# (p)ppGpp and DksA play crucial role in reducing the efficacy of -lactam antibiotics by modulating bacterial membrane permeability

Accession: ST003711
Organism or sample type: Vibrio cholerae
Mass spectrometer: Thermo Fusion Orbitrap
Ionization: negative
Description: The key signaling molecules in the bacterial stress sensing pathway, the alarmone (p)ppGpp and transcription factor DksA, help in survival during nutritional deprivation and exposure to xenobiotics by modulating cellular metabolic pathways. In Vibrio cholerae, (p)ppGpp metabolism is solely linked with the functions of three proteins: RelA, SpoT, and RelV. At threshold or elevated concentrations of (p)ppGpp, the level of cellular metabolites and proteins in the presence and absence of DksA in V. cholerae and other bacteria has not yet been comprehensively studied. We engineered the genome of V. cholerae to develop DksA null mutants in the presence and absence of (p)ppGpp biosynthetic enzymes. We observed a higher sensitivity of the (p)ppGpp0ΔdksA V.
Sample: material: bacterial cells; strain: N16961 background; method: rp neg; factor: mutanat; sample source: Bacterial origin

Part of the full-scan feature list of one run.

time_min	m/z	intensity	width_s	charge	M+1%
11.13	383.1427	2.2e4	12	-	-
11.13	355.2859	1.5e4	7	-	-
11.13	455.1423	1.1e4	18	-	-
11.13	439.1648	8.8e3	12	-	-
11.13	331.0022	6.1e3	16	-	-
11.13	718.4195	6.0e3	11	-	-
11.13	410.2355	5.5e3	9	-	-
11.16	733.5033	1.6e4	62	-	-
11.16	341.1793	1.1e4	12	-	-
11.16	673.3579	1.1e4	11	-	-
11.16	505.3325	1.0e4	18	-	-
11.16	529.1466	7.5e3	9	-	-
11.16	310.9315	6.7e3	11	-	-
11.16	342.9998	6.7e3	50	-	-
11.19	349.0120	6.7e3	9	-	-
11.19	413.0048	6.3e3	27	-	-
11.19	130.9288	5.6e3	9	-	-
11.19	351.2002	5.5e3	7	-	-
11.19	191.9463	5.4e3	11	-	-
11.19	231.0059	5.4e3	46	-	-
11.22	369.2202	2.2e4	11	-	-
11.22	666.4437	9.8e3	39	-	-
11.22	796.5116	8.2e3	16	-	-
11.22	850.4835	7.1e3	16	-	-
11.22	119.9468	6.3e3	12	-	-
11.22	463.0021	6.3e3	34	-	-
11.22	347.0134	5.8e3	16	-	-
11.22	411.0074	5.6e3	44	-	-
11.22	329.0037	5.6e3	30	-	-
11.25	819.5146	1.0e4	12	-	-
11.25	204.9893	5.2e3	16	-	-
11.28	305.0233	1.9e4	68	-	-
11.28	435.2106	1.4e4	9	-	-
11.28	368.9996	1.3e4	52	-	-
11.28	778.5995	1.2e4	71	-	-
11.28	141.0556	1.1e4	112	-	-
11.28	703.5116	1.1e4	48	-	-
11.28	465.3046	8.4e3	20	-	-
11.28	337.0095	8.1e3	85	-	-
11.28	252.9907	8.1e3	78	-	-
11.28	515.0144	7.5e3	39	-	-
11.28	253.0106	7.5e3	96	-	-
11.28	615.0085	6.4e3	30	-	-
11.28	255.0063	6.3e3	57	-	-
11.31	349.2418	2.9e4	14	1	24
11.31	90.9922	2.6e4	11	-	-
11.31	773.5342	2.5e4	92	-	-
11.31	325.0093	2.4e4	9	-	-
11.31	90.9913	2.3e4	11	-	-
11.31	187.9418	2.2e4	142	-	-
11.31	324.9887	2.0e4	12	-	-
11.31	337.0294	1.5e4	92	-	-
11.34	695.4779	3.3e4	48	-	-
11.34	665.4406	3.0e4	25	-	-
11.34	146.9232	1.9e4	222	-	-
11.34	307.1951	1.4e4	12	-	-
11.34	191.0137	1.4e4	110	-	-
11.34	255.0263	1.3e4	110	-	-
11.34	673.4715	1.1e4	16	-	-
11.34	300.9920	1.1e4	71	-	-
11.34	170.9874	1.1e4	75	-	-
11.34	385.0104	1.1e4	50	-	-
11.34	127.0011	9.9e3	105	-	-
11.34	451.0387	9.2e3	82	-	-
11.34	597.0180	8.5e3	34	-	-
11.34	501.0357	7.9e3	85	-	-
11.34	447.0076	7.8e3	61	-	-
11.34	301.0119	7.5e3	52	-	-
11.34	497.0048	7.3e3	34	-	-
11.34	137.0355	7.2e3	25	-	-
11.34	361.0102	6.9e3	29	-	-
11.34	431.0325	6.9e3	32	-	-
11.34	103.0035	6.9e3	58	-	-
11.34	497.0240	6.8e3	46	-	-
11.34	157.0505	6.8e3	28	-	-
11.34	310.9969	6.7e3	25	-	-
11.34	344.9970	6.2e3	9	-	-
11.34	545.0245	6.0e3	34	-	-
11.37	777.5961	2.2e4	50	-	-
11.37	676.4566	1.5e4	14	-	-
11.37	386.9900	1.1e4	68	-	-
11.37	335.0137	1.1e4	66	-	-
11.37	643.4350	1.1e4	23	-	-
11.37	319.0387	1.0e4	59	-	-
11.37	256.9856	1.0e4	54	-	-
11.37	289.0081	8.8e3	69	-	-
11.37	367.0199	8.6e3	91	-	-
11.37	436.9864	7.3e3	39	-	-
11.37	473.2828	6.8e3	21	-	-
11.37	242.9863	6.3e3	57	-	-
11.37	183.0074	6.0e3	28	-	-
11.37	581.0060	5.9e3	27	-	-
11.37	416.9989	5.7e3	27	-	-
11.37	629.0239	5.3e3	23	-	-
11.40	409.2362	1.7e4	7	-	-
11.40	283.0013	1.2e4	69	-	-
11.40	333.0182	9.4e3	98	-	-
11.40	182.9886	9.3e3	36	-	-
11.40	551.0325	9.1e3	57	-	-
11.40	287.0326	8.1e3	91	-	-
11.40	531.0087	7.9e3	59	-	-
11.40	202.9937	7.9e3	87	-	-
11.40	174.9987	7.8e3	91	-	-
11.40	205.0094	7.8e3	36	-	-
11.40	227.0113	7.6e3	62	-	-
11.40	651.0264	7.5e3	53	-	-
11.40	599.0138	7.4e3	55	-	-
11.40	339.0079	7.4e3	34	-	-
11.40	533.0052	7.4e3	48	-	-
11.40	547.0210	7.2e3	23	-	-
11.40	583.0018	7.1e3	52	-	-
11.40	314.9882	7.0e3	55	-	-
11.40	257.0020	7.0e3	27	-	-
11.40	550.9955	6.9e3	32	-	-
11.40	399.0262	6.8e3	25	-	-
11.40	563.0321	6.7e3	16	-	-
11.40	415.0212	5.9e3	53	-	-
11.40	437.0032	5.7e3	14	-	-
11.40	406.9954	5.5e3	21	-	-
11.40	260.9968	4.9e3	20	-	-
11.40	100.9257	4.6e3	21	-	-
11.43	245.0017	1.5e4	75	-	-
11.43	581.0230	8.8e3	52	-	-
11.43	633.0357	8.7e3	28	-	-
11.43	267.0063	8.1e3	21	-	-
11.43	579.0274	7.3e3	27	-	-
11.43	426.9824	7.2e3	23	-	-
11.43	317.0029	6.7e3	36	-	-
11.43	577.0114	6.4e3	20	-	-
11.43	447.0274	6.0e3	20	-	-
11.43	117.9248	5.8e3	28	-	-
11.43	645.0184	5.8e3	21	-	-
11.43	316.9868	5.6e3	12	-	-
11.43	475.0207	5.2e3	28	-	-
11.43	234.9836	5.2e3	20	-	-
11.43	381.0192	4.9e3	12	-	-
11.46	192.9894	1.7e4	73	-	-
11.46	387.0262	1.6e4	62	-	-
11.46	271.0012	1.2e4	71	-	-
11.46	675.4805	1.0e4	28	-	-
11.46	204.9930	9.0e3	94	-	-
11.46	551.2609	8.7e3	7	-	-
11.46	103.0399	8.6e3	98	-	-
11.46	269.0020	8.0e3	7	-	-
11.46	356.9990	7.7e3	30	-	-
11.46	669.0172	7.3e3	61	-	-
11.46	269.2124	7.3e3	16	-	-
11.46	513.0183	6.9e3	25	-	-
11.46	584.9983	6.9e3	18	-	-
11.46	127.0148	6.7e3	25	-	-
11.46	481.0294	6.7e3	39	-	-
11.46	287.0126	6.5e3	60	-	-
11.46	207.1027	5.7e3	41	-	-
11.46	144.0665	5.3e3	11	-	-
11.49	401.0059	1.0e4	43	-	-
11.49	369.0355	8.9e3	85	-	-
11.49	549.0170	6.9e3	41	-	-
11.49	499.0027	6.0e3	37	-	-
11.52	353.2158	3.0e4	41	1	21
11.52	286.9964	1.1e4	114	-	-
11.52	233.0044	9.2e3	94	-	-
11.52	471.0078	7.2e3	27	-	-
11.52	371.0147	7.0e3	30	-	-
11.52	431.0155	6.6e3	21	-	-
11.52	521.0046	5.4e3	18	-	-
11.52	493.0111	4.9e3	14	-	-
11.52	178.9937	4.9e3	14	-	-
11.55	250.9950	1.3e4	101	-	-
11.55	419.0324	1.0e4	64	-	-
11.55	563.0150	7.9e3	23	-	-
11.55	186.9988	7.2e3	73	-	-
11.55	469.0104	7.0e3	20	-	-
11.55	306.9826	6.4e3	14	-	-
11.55	257.0055	6.3e3	25	-	-
11.55	401.0418	5.7e3	18	-	-
11.58	223.0200	1.7e4	110	-	-
11.58	339.2780	1.1e4	16	-	-
11.58	279.0071	1.1e4	66	-	-
11.58	339.1210	7.8e3	16	-	-
11.58	688.7139	7.5e3	23	-	-
11.58	367.0034	6.2e3	32	-	-
11.61	303.2001	3.2e4	14	-	-
11.61	268.9858	1.2e4	77	-	-
11.61	190.9937	1.1e4	105	-	-
11.61	230.9862	9.2e3	69	-	-
11.61	433.0116	8.7e3	64	-	-
11.61	210.9999	8.0e3	101	-	-
11.61	540.9918	7.9e3	57	-	-
11.61	595.0220	7.2e3	30	-	-
11.61	547.0020	7.1e3	21	-	-
11.61	339.1406	7.1e3	12	-	-
11.61	331.0025	7.0e3	18	-	-
11.61	565.0115	6.9e3	37	-	-
11.61	466.9966	6.5e3	13	-	-
11.61	274.9925	6.4e3	20	-	-
11.61	744.4828	6.3e3	11	-	-
11.61	92.0077	6.0e3	16	-	-
11.61	453.0176	5.0e3	21	-	-
11.64	134.8945	2.5e4	73	-	-
11.64	367.2313	1.9e4	16	-	-
